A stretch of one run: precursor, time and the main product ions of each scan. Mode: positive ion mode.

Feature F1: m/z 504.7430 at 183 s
m/z (Th)|int
70.0291|0.24
116.0416|0.31
129.0751|0.41
136.0493|0.43
155.0568|0.24
167.0585|0.53
185.0709|0.65
211.0887|0.19
215.1198|0.22
217.1154|0.63
226.1374|1.00
227.1402|0.16
229.1369|0.33
233.0776|0.52
244.1493|0.16
245.1118|0.26
279.1196|0.27
389.2103|0.48

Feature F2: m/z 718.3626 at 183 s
m/z (Th)|int
70.0290|0.05
120.0522|0.09
147.0520|0.05
155.0568|0.05
155.0937|0.05
171.0539|0.06
195.0923|0.04
203.1010|0.12
217.1145|0.08
231.0992|0.13
244.1128|0.42
245.1061|0.15
341.1717|1.00
342.1593|0.38
343.1600|0.06
404.1575|0.06
488.2456|0.08
489.2401|0.04

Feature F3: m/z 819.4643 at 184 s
m/z (Th)|int
169.1103|0.08
201.1035|0.17
213.1046|0.56
214.1070|0.08
244.1129|0.22
245.1026|0.11
332.1532|0.14
341.1715|1.00
342.1580|0.51
343.1619|0.09
381.2053|0.12
409.2009|0.26
410.2048|0.07
480.2769|0.07
488.2456|0.07
508.2724|0.28
509.2766|0.09
607.3448|0.09

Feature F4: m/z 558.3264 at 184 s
m/z (Th)|int
70.0291|0.10
126.0273|0.05
136.0492|0.04
171.1266|0.08
195.0927|0.05
199.1243|0.04
263.1241|1.00
264.1275|0.18
360.1823|0.85
361.1853|0.22

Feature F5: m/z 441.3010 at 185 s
m/z (Th)|int
70.0294|0.20
86.0627|0.12
116.0414|0.04
120.0523|0.06
183.1276|1.00
184.1310|0.10
185.1437|0.07
211.1250|0.41
212.1284|0.06
229.1372|0.20
231.1523|0.07
326.1977|0.07

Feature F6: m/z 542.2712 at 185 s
m/z (Th)|int
70.0293|0.37
84.0471|0.14
86.0630|0.14
120.0521|0.18
129.0745|0.23
136.0493|0.23
155.0573|0.13
166.0630|0.14
169.1107|0.35
183.1273|0.16
197.1085|0.16
200.1192|0.13
208.0774|0.13
215.1201|0.28
217.1151|0.16
226.1376|0.24
263.1238|1.00
264.1280|0.16

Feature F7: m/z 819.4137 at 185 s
m/z (Th)|int
173.1062|0.06
201.1036|0.14
213.1045|0.11
244.1129|0.22
245.1069|0.06
332.1530|0.11
341.1718|1.00
342.1618|0.26
343.1633|0.04
409.2020|0.05
488.2458|0.05
508.2733|0.05
819.4124|0.04

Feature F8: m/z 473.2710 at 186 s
m/z (Th)|int
70.0292|0.19
120.0523|0.10
183.1277|0.06
217.1149|0.35
218.1181|0.06
229.1370|1.00
230.1402|0.16
245.1118|0.08

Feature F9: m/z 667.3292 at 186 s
m/z (Th)|int
70.0294|0.18
116.0417|0.86
167.0586|0.27
185.0707|0.47
217.1149|0.76
226.1374|0.46
227.0849|1.00
233.0780|0.67
245.1109|0.42
261.0749|0.25
326.1603|0.20
389.2106|0.20
441.2284|0.18
479.7512|0.18
537.2843|0.28
537.7863|0.20
585.3378|0.15
633.3400|0.18

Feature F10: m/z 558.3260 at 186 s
m/z (Th)|int
70.0291|0.11
126.0271|0.06
171.1263|0.08
183.1279|0.05
195.0922|0.07
199.1236|0.05
206.0976|0.07
229.1367|0.05
263.1240|1.00
264.1270|0.20
360.1824|0.90
361.1850|0.25

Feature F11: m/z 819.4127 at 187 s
m/z (Th)|int
155.0570|0.06
169.1112|0.05
171.0541|0.05
173.1058|0.08
201.1037|0.28
213.1044|0.22
229.1378|0.05
244.1120|0.25
245.0990|0.19
332.1527|0.20
341.1714|1.00
342.1571|0.90
343.1594|0.14
381.2055|0.05
409.2010|0.11
488.2466|0.07
489.2335|0.07
508.2737|0.10

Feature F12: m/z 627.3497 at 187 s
m/z (Th)|int
120.0521|0.29
127.0588|0.23
155.0571|1.00
183.1276|0.65
211.1250|0.29
217.1148|0.47
229.1373|0.53
240.1543|0.28
245.1119|0.31
252.1185|0.31
268.1513|0.31
337.2132|0.86
365.2089|0.72
383.2211|0.52
484.2880|0.55
485.2902|0.22
512.2825|0.48
627.3497|0.93

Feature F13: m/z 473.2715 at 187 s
m/z (Th)|int
70.0292|0.23
120.0524|0.10
183.1274|0.05
217.1149|0.36
218.1181|0.06
229.1370|1.00
230.1401|0.16
245.1120|0.08

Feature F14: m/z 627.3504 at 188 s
m/z (Th)|int
120.0524|0.30
155.0572|1.00
183.1277|0.67
211.1248|0.28
217.1151|0.46
229.1371|0.45
240.1539|0.29
245.1117|0.28
252.1191|0.33
268.1511|0.33
337.2128|0.88
365.2090|0.69
383.2203|0.40
480.2771|0.26
484.2872|0.73
485.2909|0.24
512.2831|0.52
627.3488|0.89

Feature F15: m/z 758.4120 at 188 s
m/z (Th)|int
70.0291|0.06
171.0538|0.08
199.0879|0.11
217.1148|0.19
227.0848|0.30
229.1011|0.07
245.1116|0.14
268.1510|0.10
302.1587|0.27
326.1602|0.05
344.1715|1.00
345.1743|0.20
428.2427|0.05
456.2383|0.05
491.2461|0.07
588.3015|0.30
589.3047|0.11
758.4105|0.08

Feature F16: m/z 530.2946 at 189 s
m/z (Th)|int
70.0291|0.09
120.0522|0.07
127.0591|0.30
155.0572|0.47
156.0600|0.04
183.1275|0.04
229.1371|1.00
230.1402|0.15
284.1254|0.08
302.1371|0.05

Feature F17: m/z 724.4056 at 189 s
m/z (Th)|int
155.0572|0.21
183.1278|0.27
211.1254|0.14
217.1154|0.16
240.1542|0.08
245.1118|0.16
252.1187|0.22
268.1511|0.09
337.2131|0.90
338.2162|0.18
365.2094|1.00
366.2121|0.22
480.2771|0.97
481.2802|0.29
609.3392|0.19
610.3416|0.08
627.3500|0.08
724.4053|0.43

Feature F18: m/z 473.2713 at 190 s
m/z (Th)|int
70.0290|0.24
86.0629|0.06
120.0525|0.15
169.1105|0.08
183.1276|0.20
197.1077|0.05
211.1253|0.06
217.1150|0.36
218.1175|0.07
229.1369|1.00
230.1395|0.16
245.1122|0.08
263.1238|0.12
376.2141|0.06

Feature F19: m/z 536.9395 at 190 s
m/z (Th)|int
70.0291|0.24
84.0472|0.18
120.0522|0.16
129.0748|0.30
136.0491|0.16
166.0630|0.10
169.1106|0.27
181.0756|0.08
197.1078|0.16
217.1150|0.14
226.1370|0.26
240.1175|0.12
245.1119|0.10
263.1238|1.00
264.1274|0.19
326.1599|0.12
371.1655|0.07
389.1775|0.18

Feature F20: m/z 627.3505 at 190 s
m/z (Th)|int
120.0524|0.22
127.0591|0.22
155.0571|1.00
183.1277|0.67
211.1252|0.27
217.1151|0.39
229.1369|0.72
240.1533|0.29
245.1116|0.26
252.1183|0.24
268.1501|0.28
302.1372|0.28
337.2130|0.76
365.2096|0.62
480.2762|0.32
484.2871|0.53
512.2829|0.48
627.3492|0.63

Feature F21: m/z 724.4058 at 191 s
m/z (Th)|int
155.0574|0.23
183.1280|0.28
211.1252|0.14
217.1151|0.16
240.1547|0.09
245.1123|0.19
252.1188|0.23
268.1512|0.10
337.2133|0.94
338.2164|0.18
365.2097|1.00
366.2128|0.23
480.2778|0.96
481.2807|0.28
609.3395|0.19
610.3425|0.08
627.3503|0.09
724.4059|0.43

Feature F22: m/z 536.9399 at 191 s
m/z (Th)|int
70.0292|0.26
84.0470|0.19
120.0526|0.16
129.0750|0.28
136.0492|0.18
169.1103|0.32
183.1276|0.19
197.1080|0.19
211.1252|0.34
215.1199|0.27
217.1157|0.14
226.1375|0.25
229.1370|0.43
240.1177|0.12
263.1241|1.00
264.1275|0.18
326.1600|0.12
389.1779|0.16

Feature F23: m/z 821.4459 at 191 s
m/z (Th)|int
70.0292|0.15
155.0568|0.23
169.1106|0.72
197.1086|0.18
215.1203|0.97
216.1238|0.14
272.1461|0.46
338.1245|0.52
342.1566|0.18
351.1935|0.21
360.1830|0.37
385.2358|0.31
409.2016|0.60
437.1980|1.00
438.1996|0.28
550.2848|0.37
581.3658|0.24
607.3070|0.26

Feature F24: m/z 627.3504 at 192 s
m/z (Th)|int
120.0523|0.29
127.0590|0.27
155.0572|1.00
183.1279|0.66
211.1250|0.31
217.1147|0.38
229.1370|0.49
240.1544|0.29
245.1116|0.27
252.1187|0.28
268.1518|0.27
337.2131|0.80
365.2090|0.59
480.2784|0.28
484.2877|0.51
512.2828|0.45
624.0329|0.24
627.3503|0.72

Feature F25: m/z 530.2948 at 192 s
m/z (Th)|int
70.0292|0.13
120.0521|0.09
127.0592|0.40
155.0571|0.51
156.0598|0.05
183.1277|0.05
229.1371|1.00
230.1403|0.15
284.1257|0.08
302.1375|0.05

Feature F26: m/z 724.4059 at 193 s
m/z (Th)|int
155.0573|0.25
183.1276|0.30
211.1254|0.16
217.1150|0.17
240.1539|0.10
245.1116|0.20
252.1189|0.23
268.1511|0.09
326.1968|0.08
337.2133|0.95
338.2165|0.18
365.2095|1.00
366.2130|0.22
480.2776|0.97
481.2800|0.28
609.3395|0.18
627.3479|0.09
724.4055|0.41

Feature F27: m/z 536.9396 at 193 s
m/z (Th)|int
70.0293|0.29
84.0471|0.18
120.0522|0.18
129.0748|0.32
136.0495|0.16
169.1106|0.31
183.1276|0.23
197.1086|0.17
211.1250|0.51
215.1201|0.50
217.1156|0.15
226.1374|0.27
229.1376|0.46
240.1169|0.13
263.1237|1.00
264.1276|0.18
326.1607|0.14
389.1781|0.18

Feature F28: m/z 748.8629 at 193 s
m/z (Th)|int
70.0290|0.07
120.0530|0.05
166.0633|0.11
167.0596|0.05
185.0711|0.07
196.0406|0.22
213.0683|0.06
217.1140|0.14
226.1370|0.13
245.1117|0.06
259.0589|0.11
263.1240|1.00
264.1272|0.19
277.0714|0.24
326.1598|0.05
633.3414|0.05
714.3833|0.10
746.3888|0.11

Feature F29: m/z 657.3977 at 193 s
m/z (Th)|int
171.1266|0.08
197.1082|0.05
199.1239|0.14
263.1242|0.50
264.1276|0.09
360.1825|1.00
361.1855|0.26
459.2552|0.04

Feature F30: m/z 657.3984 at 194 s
m/z (Th)|int
171.1265|0.10
197.1084|0.05
199.1241|0.15
263.1242|0.56
264.1275|0.10
360.1826|1.00
361.1858|0.26

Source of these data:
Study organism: Skin microbe isolates
Mass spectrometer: impact HD
Extract: SPE HLB, 100% MeOH elution
Material: culture extract of skin isolate
Setting: human skin isolate
Medium: TSB
Data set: Human Skin Microbiome Isolates
MassIVE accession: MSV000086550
